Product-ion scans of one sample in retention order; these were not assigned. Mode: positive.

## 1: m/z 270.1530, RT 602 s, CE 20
strong (>30%): 90.058 212.099

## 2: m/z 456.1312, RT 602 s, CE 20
strong (>30%): 120.069

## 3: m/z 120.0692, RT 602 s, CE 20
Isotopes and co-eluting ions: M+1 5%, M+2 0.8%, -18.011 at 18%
strong (>30%): 74.063
medium (5-30%): 84.048 102.059
weak (<5%): 75.066 118.090 120.070

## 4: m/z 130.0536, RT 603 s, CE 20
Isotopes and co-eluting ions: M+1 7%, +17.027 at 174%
strong (>30%): 72.084 83.063 84.047
medium (5-30%): 72.048 86.063 114.095 130.054

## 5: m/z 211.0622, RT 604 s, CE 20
strong (>30%): 197.100 211.061

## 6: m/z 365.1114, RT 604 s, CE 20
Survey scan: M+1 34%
strong (>30%): 365.112
medium (5-30%): 347.100

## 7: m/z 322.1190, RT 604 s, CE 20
strong (>30%): 142.052 203.059

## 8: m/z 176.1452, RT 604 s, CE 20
strong (>30%): 118.090
medium (5-30%): 70.068

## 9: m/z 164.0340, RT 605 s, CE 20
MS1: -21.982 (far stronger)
strong (>30%): 85.032 103.042 120.083 162.117

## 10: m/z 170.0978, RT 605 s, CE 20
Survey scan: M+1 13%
strong (>30%): 124.091
medium (5-30%): 81.047 83.063 95.063 96.071 97.079 109.079 125.095 170.098

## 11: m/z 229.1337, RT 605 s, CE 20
strong (>30%): 70.068
medium (5-30%): 114.070 124.091 132.070 170.097

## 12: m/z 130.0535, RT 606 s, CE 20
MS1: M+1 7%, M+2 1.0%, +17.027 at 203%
strong (>30%): 84.047
medium (5-30%): 72.084 130.054
weak (<5%): 72.046 83.063 85.031 114.095

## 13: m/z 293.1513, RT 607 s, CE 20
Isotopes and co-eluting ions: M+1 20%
strong (>30%): 130.054 147.081
medium (5-30%): 84.047 148.084
weak (<5%): 101.075 131.058

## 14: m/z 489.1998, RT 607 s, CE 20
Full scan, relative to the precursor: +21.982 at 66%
strong (>30%): 147.081
medium (5-30%): 130.054

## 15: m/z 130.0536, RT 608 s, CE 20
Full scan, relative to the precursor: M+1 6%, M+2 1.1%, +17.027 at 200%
strong (>30%): 84.047
medium (5-30%): 85.050 130.053
weak (<5%): 83.063 85.032 95.016 102.057 114.095

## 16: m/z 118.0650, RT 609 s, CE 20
strong (>30%): 74.063
medium (5-30%): 102.059

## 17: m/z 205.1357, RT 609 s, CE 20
strong (>30%): 85.031

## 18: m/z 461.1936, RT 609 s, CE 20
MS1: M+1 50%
strong (>30%): 315.120

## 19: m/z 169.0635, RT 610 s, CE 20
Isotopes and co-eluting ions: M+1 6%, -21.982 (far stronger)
strong (>30%): 124.091
medium (5-30%): 83.063 96.072 97.080 109.080 125.095

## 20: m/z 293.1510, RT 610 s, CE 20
strong (>30%): 130.054 147.081
medium (5-30%): 84.047
weak (<5%): 101.074 131.058 148.083

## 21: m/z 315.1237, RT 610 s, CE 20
strong (>30%): 169.063
medium (5-30%): 151.053

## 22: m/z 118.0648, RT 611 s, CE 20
strong (>30%): 72.058 74.063

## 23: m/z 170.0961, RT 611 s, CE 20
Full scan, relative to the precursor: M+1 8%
strong (>30%): 124.091
medium (5-30%): 81.048 83.063 96.071 97.079 109.080 125.095 170.097
weak (<5%): 125.075

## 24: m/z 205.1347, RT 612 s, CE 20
strong (>30%): 85.031
medium (5-30%): 84.047 130.054

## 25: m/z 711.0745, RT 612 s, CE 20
strong (>30%): 336.059 338.056 340.054 444.064 446.060 497.067 499.064
medium (5-30%): 88.066 177.048 179.046 283.055 285.052 287.050 342.050 389.062 391.060 393.057 395.050 442.068 448.059 495.069 501.060

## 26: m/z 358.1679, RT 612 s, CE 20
strong (>30%): 212.100
medium (5-30%): 213.103

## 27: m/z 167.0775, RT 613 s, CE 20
strong (>30%): 124.091
medium (5-30%): 83.063 96.071 97.081 109.079

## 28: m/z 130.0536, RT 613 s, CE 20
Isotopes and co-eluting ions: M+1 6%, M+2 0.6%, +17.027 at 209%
strong (>30%): 84.047
medium (5-30%): 130.054
weak (<5%): 85.032 85.051 102.058

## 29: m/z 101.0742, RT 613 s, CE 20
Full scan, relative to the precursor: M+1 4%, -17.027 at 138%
strong (>30%): 84.047

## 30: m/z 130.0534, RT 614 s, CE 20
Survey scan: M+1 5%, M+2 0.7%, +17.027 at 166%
strong (>30%): 84.047
medium (5-30%): 85.050 130.054
weak (<5%): 85.031

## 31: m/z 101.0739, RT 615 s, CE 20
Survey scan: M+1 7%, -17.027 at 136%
strong (>30%): 84.047

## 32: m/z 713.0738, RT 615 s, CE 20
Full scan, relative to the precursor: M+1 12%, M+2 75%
strong (>30%): 177.049 179.046 336.059 338.056 340.053 391.060 393.057 444.064 446.061 499.065 501.061
medium (5-30%): 71.040 181.043 285.052 342.051 395.054 448.058 497.068 503.059 552.071 553.068 554.064

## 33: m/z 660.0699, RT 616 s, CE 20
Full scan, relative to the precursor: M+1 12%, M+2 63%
strong (>30%): 338.051 340.051

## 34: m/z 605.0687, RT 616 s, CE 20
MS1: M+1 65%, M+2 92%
strong (>30%): 338.056

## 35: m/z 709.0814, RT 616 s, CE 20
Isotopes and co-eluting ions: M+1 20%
strong (>30%): 177.049 336.060 338.056 340.054 391.060 444.064 446.061 497.067 499.064
medium (5-30%): 71.040 88.067 179.046 283.056 285.053 389.062 393.058 442.067 495.070 501.059 551.069 552.069 553.065

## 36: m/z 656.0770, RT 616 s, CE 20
strong (>30%): 338.056

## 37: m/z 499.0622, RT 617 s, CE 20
strong (>30%): 177.049

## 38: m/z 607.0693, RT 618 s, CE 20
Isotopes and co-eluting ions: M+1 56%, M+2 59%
strong (>30%): 338.056

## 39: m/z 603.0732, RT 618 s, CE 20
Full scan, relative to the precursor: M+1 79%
strong (>30%): 338.056

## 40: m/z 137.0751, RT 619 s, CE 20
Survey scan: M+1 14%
strong (>30%): 94.069 137.075
medium (5-30%): 92.053

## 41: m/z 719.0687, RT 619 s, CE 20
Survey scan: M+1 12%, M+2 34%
strong (>30%): 338.057 340.053 342.051 344.047 395.056 448.059 450.054 501.062 503.057
medium (5-30%): 177.048 179.046 181.044 285.052 287.049 289.049 341.050 393.058 397.051 446.062 452.052 505.056 556.062

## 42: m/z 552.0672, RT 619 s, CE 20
strong (>30%): 71.040 177.049 179.045 336.060 338.057 339.054 340.054
medium (5-30%): 181.042 337.058 342.050 391.061 393.058 444.063 446.062

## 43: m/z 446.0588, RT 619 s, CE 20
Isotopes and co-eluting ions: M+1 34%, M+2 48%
strong (>30%): 71.040 177.049 179.046

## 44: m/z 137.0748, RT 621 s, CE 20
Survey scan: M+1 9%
strong (>30%): 94.068 137.075
medium (5-30%): 65.042 67.057 78.037 92.052 93.060 110.064

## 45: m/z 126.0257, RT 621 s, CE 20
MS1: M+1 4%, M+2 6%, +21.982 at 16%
strong (>30%): 83.064 84.047 108.015 126.025

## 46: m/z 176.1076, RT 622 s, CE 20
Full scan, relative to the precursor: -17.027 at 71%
strong (>30%): 70.068 113.075 159.081
medium (5-30%): 71.071 114.059 115.091 116.074
weak (<5%): 114.079

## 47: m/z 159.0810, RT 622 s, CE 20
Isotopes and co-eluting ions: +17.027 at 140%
strong (>30%): 70.068 113.075

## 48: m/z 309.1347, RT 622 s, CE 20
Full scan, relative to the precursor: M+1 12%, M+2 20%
strong (>30%): 130.054 147.081 223.116
medium (5-30%): 84.047 85.032 126.059 172.066

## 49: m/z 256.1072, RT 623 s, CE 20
strong (>30%): 76.042

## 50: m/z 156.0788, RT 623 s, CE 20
strong (>30%): 70.068 113.075
medium (5-30%): 110.073

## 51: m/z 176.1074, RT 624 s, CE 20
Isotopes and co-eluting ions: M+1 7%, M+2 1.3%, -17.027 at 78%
strong (>30%): 70.068 113.075 159.081
medium (5-30%): 114.058 115.090 116.074
weak (<5%): 71.071 114.078 160.084

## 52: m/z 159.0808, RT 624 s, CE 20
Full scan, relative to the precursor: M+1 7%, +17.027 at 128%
strong (>30%): 70.068 113.075
medium (5-30%): 114.058 159.080

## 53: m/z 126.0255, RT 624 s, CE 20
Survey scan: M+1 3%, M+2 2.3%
strong (>30%): 108.016 126.026

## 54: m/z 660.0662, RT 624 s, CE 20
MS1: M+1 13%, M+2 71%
strong (>30%): 338.059

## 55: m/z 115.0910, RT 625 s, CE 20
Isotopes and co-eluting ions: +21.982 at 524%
strong (>30%): 70.068

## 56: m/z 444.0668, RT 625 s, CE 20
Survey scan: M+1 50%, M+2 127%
strong (>30%): 177.049 179.045

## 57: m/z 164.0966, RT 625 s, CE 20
strong (>30%): 120.085

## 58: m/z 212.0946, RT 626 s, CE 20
strong (>30%): 72.083 90.095 123.015

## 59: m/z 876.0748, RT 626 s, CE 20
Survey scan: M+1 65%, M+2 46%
strong (>30%): 552.067 553.067 554.065 555.063 556.062 713.079 714.075 715.074 716.073
medium (5-30%): 447.057 551.070 553.564 554.565 557.058 580.568 605.071 606.071 607.068 608.068 609.067 712.080 717.068

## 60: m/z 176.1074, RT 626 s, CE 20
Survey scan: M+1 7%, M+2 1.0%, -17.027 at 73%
strong (>30%): 70.068 113.074 159.081
medium (5-30%): 114.059 115.090 116.075
weak (<5%): 71.071 114.078 160.084

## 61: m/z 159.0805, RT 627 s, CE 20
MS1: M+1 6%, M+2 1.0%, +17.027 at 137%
strong (>30%): 70.068 113.075
medium (5-30%): 71.071 114.058 159.082
weak (<5%): 86.063

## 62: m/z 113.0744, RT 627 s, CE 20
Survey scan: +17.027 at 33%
strong (>30%): 70.068

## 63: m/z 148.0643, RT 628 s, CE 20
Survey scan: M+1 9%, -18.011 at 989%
strong (>30%): 84.047
medium (5-30%): 102.058 130.054
weak (<5%): 85.051 101.074 131.058

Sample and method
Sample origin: Homo sapiens
Mass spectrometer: Bruker Impact II QqTOF
Preparation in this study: Serum extracted with methanol and methyl tert-butyl ether, polar phase reconstituted in acetonitrile/water; HILIC (SeQuant ZIC-pHILIC) LC-MS/MS on Bruker Impact II QqTOF, data-dependent acquisition, positive mode.
Sample: clinical group: decompensated NAFLD-related cirrhosis; material: serum; method: HILIC; SeQuant ZIC-pHILIC Column; Bruker Impact II QqTOF; chromatography: HILIC; SeQuant ZIC-pHILIC Column
Title: Cirrhosis-related metabolomics study
Repository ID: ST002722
